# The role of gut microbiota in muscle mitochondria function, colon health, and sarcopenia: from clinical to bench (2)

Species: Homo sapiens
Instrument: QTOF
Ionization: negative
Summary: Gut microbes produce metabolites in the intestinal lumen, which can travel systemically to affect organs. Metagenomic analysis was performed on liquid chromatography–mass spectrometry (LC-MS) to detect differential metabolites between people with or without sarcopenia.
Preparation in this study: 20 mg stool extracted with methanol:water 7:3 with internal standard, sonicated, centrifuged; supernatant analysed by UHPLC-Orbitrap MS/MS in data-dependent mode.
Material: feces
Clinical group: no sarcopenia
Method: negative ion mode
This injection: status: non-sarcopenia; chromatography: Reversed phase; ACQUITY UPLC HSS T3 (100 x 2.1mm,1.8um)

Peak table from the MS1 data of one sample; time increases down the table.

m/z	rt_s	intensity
433.331	509	9.0e2
216.880	509	6.0e2
192.958	509	4.4e2
197.962	509	4.2e2
452.275	509	3.7e2
201.025	509	5.6e2
159.939	509	3.4e2
485.304	510	6.4e2
512.320	510	5.8e2
114.949	510	3.2e2
537.322	511	3.4e2
101.925	511	2.5e2
437.311	511	4.3e2
498.343	511	3.5e2
413.266	511	3.1e2
440.284	511	2.6e2
513.325	512	6.9e2
225.926	513	9.1e2
170.887	513	4.1e2
452.277	515	4.2e2
245.895	515	7.5e2
218.876	515	3.7e2
195.933	516	4.0e2
119.947	516	3.0e2
257.819	516	4.3e2
219.845	516	4.2e2
101.002	516	4.1e2
523.308	517	9.7e2
634.888	517	3.7e2
197.190	517	3.9e2
415.280	518	9.9e2
211.946	518	2.8e2
487.318	519	6.8e2
435.248	519	6.7e2
511.361	519	4.8e2
521.293	519	3.6e2
210.999	519	3.4e2
495.367	520	8.5e2
471.325	520	6.7e2
498.342	520	4.5e2
